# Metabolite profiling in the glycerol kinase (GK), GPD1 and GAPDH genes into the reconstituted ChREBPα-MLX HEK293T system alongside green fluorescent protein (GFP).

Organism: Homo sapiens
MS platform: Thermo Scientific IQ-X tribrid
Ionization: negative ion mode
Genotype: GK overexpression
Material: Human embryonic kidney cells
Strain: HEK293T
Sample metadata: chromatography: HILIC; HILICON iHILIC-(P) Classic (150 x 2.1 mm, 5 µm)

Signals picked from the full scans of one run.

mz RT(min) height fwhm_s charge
609.087 9.43 2.4e4 9 -
212.075 9.43 2.1e4 365 -
281.464 9.45 1.4e5 8 2
252.490 9.45 1.3e5 8 -
138.971 9.45 8.6e4 14 -
308.491 9.45 6.3e4 8 2
211.001 9.45 3.9e4 8 -
789.445 9.45 3.1e4 8 2
278.871 9.45 3.0e4 8 -
561.945 9.45 2.9e4 8 -
276.981 9.45 2.8e4 8 -
565.959 9.45 2.2e4 9 2
180.066 9.45 2.0e4 219 -
583.915 9.45 1.9e4 8 -
252.992 9.45 1.7e4 8 -
286.976 9.45 1.6e4 8 -
311.469 9.45 1.3e4 8 -
392.903 9.48 2.2e5 8 1
545.968 9.48 2.0e5 9 1
130.087 9.48 1.6e5 183 1
112.986 9.48 1.5e5 62 -
285.977 9.48 1.4e5 8 2
770.470 9.48 1.3e5 8 1
543.939 9.48 1.2e5 9 1
264.976 9.48 1.1e5 8 2
271.464 9.48 1.1e5 8 -
792.440 9.48 1.0e5 6 2
535.948 9.48 1.0e5 8 2
90.971 9.48 9.2e4 9 -
625.934 9.48 8.7e4 11 1
293.486 9.48 7.9e4 8 2
74.994 9.48 7.7e4 9 -
282.462 9.48 6.9e4 8 2
80.965 9.48 6.6e4 15 -
524.962 9.48 6.2e4 8 2
563.934 9.48 5.6e4 9 1
770.971 9.48 5.5e4 8 2
567.937 9.48 4.4e4 8 1
127.051 9.48 4.3e4 78 -
111.020 9.48 4.3e4 68 -
130.051 9.48 4.2e4 65 -
346.056 9.48 4.0e4 17 -
565.913 9.48 3.6e4 11 1
126.496 9.48 3.6e4 9 -
538.944 9.48 3.3e4 8 -
312.464 9.48 3.2e4 8 -
546.934 9.48 3.2e4 8 2
576.946 9.48 2.9e4 8 2
617.989 9.48 2.8e4 8 1
126.499 9.48 2.8e4 9 -
800.431 9.48 2.7e4 8 1
158.925 9.48 2.7e4 9 -
292.967 9.48 2.5e4 8 -
99.989 9.48 2.3e4 9 -
178.051 9.48 2.2e4 60 -
128.038 9.48 2.2e4 54 -
84.009 9.48 2.1e4 32 -
586.941 9.48 2.0e4 8 -
260.862 9.48 2.0e4 8 -
73.029 9.48 1.9e4 17 -
574.960 9.48 1.8e4 9 1
131.989 9.48 1.7e4 8 -
294.485 9.48 1.7e4 8 -
117.004 9.48 1.6e4 9 -
144.030 9.48 1.6e4 365 -
370.934 9.48 1.4e4 8 -
72.009 9.48 1.4e4 11 -
98.967 9.50 1.3e5 53 -
116.072 9.50 1.3e5 366 -
393.072 9.50 9.9e4 8 1
102.020 9.50 9.2e4 79 -
96.009 9.50 6.7e4 34 -
126.031 9.50 4.7e4 101 -
114.902 9.50 4.6e4 73 -
88.004 9.50 3.1e4 39 -
549.939 9.50 2.6e4 11 1
190.035 9.50 2.2e4 6 -
112.054 9.50 1.7e4 17 -
144.067 9.50 1.5e4 59 -
157.123 9.50 1.4e4 64 -
146.046 9.53 1.3e5 11 1
349.054 9.53 4.7e4 8 -
302.010 9.53 2.6e4 8 -
415.520 9.53 2.4e4 6 2
124.007 9.53 2.4e4 17 -
832.049 9.53 1.8e4 8 -
75.771 9.53 1.5e4 9 -
88.988 9.55 1.6e5 9 -
151.038 9.55 1.2e5 9 2
130.033 9.55 1.1e5 9 -
288.959 9.55 4.2e4 8 -
112.055 9.55 1.4e4 23 -
94.983 9.55 1.4e4 18 -
713.951 9.55 1.3e4 9 -
370.978 9.58 2.1e5 6 -
236.023 9.58 1.9e5 8 1
569.238 9.58 5.3e4 8 1
226.942 9.58 5.1e4 8 -
125.024 9.58 3.9e4 12 -
210.972 9.58 2.9e4 8 -
105.019 9.58 2.8e4 15 -
187.025 9.58 2.1e4 8 -
128.040 9.58 1.9e4 25 -
289.995 9.58 1.9e4 6 -
218.013 9.58 1.7e4 8 -
166.975 9.58 1.6e4 8 -
473.081 9.58 1.5e4 6 -
244.997 9.61 2.7e4 6 -
338.066 9.61 2.6e4 8 -
284.911 9.61 1.9e4 6 -
123.902 9.61 1.8e4 25 -
742.068 9.63 1.4e5 8 1
309.506 9.63 3.2e4 8 -
620.020 9.63 1.7e4 6 -
332.021 9.63 1.5e4 8 -
116.900 9.63 1.5e4 31 -
840.036 9.63 1.4e4 5 -
79.957 9.66 1.7e5 9 -
174.937 9.66 7.7e4 13 -
97.959 9.66 6.0e4 9 -
194.936 9.66 4.1e4 13 -
603.955 9.66 1.8e4 8 -
195.927 9.68 6.4e4 9 -
232.883 9.68 6.4e4 9 -
387.035 9.68 6.3e4 9 1
216.909 9.68 4.9e4 8 -
176.917 9.68 4.8e4 8 -
134.916 9.68 4.6e4 11 -
271.057 9.68 4.0e4 9 -
118.942 9.68 3.9e4 9 -
289.068 9.68 3.0e4 9 -
499.978 9.68 2.9e4 8 -
643.116 9.68 2.8e4 9 1
321.055 9.68 2.1e4 8 2
402.011 9.71 1.9e5 9 1
96.956 9.71 3.5e4 8 -
293.534 9.71 3.4e4 8 2
686.042 9.71 2.4e4 6 -
134.895 9.74 2.0e4 13 -
196.885 9.74 1.4e4 8 -
243.018 9.74 1.4e4 6 -
252.915 9.76 2.8e4 11 -
116.929 9.76 1.8e4 16 -
254.991 9.76 1.5e4 6 -
275.088 9.79 1.6e5 8 1
74.025 9.79 1.5e5 8 1
96.977 9.79 1.7e4 6 -
194.906 9.79 1.5e4 16 -
129.023 9.82 3.8e4 9 -
173.016 9.82 3.7e4 11 -
129.025 9.82 3.7e4 9 -
243.062 9.82 3.5e4 11 1
172.999 9.82 2.3e4 11 -
173.020 9.82 1.5e4 8 -
229.046 9.87 2.1e5 8 1
173.000 9.87 3.2e4 9 -
173.002 9.87 2.9e4 8 -
353.004 9.87 2.3e4 8 -
129.014 9.87 2.0e4 9 -
132.030 9.87 1.9e4 9 -
129.015 9.87 1.5e4 8 -
130.033 9.87 1.4e4 8 -
175.999 9.87 1.4e4 8 -
123.025 9.87 1.4e4 8 -
166.975 9.89 7.7e4 8 -
649.100 9.89 6.8e4 8 1
306.067 9.89 5.6e4 8 2
633.125 9.89 3.3e4 8 1
191.007 9.92 4.7e4 14 -
371.538 9.97 1.3e5 9 2
744.083 9.97 1.1e5 9 1
191.011 9.97 9.1e4 11 -
191.038 9.97 1.6e4 12 -
231.000 10.00 8.9e4 9 1
217.016 10.00 8.0e4 9 1
293.997 10.00 6.3e4 14 -
405.016 10.00 6.2e4 6 1
168.999 10.00 5.0e4 8 1
114.996 10.00 4.9e4 8 -
228.975 10.00 4.7e4 11 -
95.006 10.00 4.1e4 6 -
74.994 10.00 3.4e4 5 -
126.989 10.00 3.1e4 6 -
154.999 10.00 2.4e4 9 -
216.020 10.00 2.2e4 8 -
421.002 10.00 2.0e4 8 -
96.977 10.00 1.7e4 16 -
597.043 10.00 1.6e4 6 -
273.010 10.00 1.6e4 9 -
116.900 10.00 1.5e4 11 -
167.991 10.00 1.5e4 6 -
255.995 10.00 1.4e4 9 -
465.982 10.02 3.1e4 8 -
191.048 10.02 2.2e4 9 -
111.004 10.02 2.2e4 8 -
190.993 10.02 1.3e4 14 -
275.017 10.05 1.2e5 9 1
273.002 10.07 2.7e4 8 -
356.387 10.07 2.2e4 9 -
773.197 10.07 1.7e4 8 -
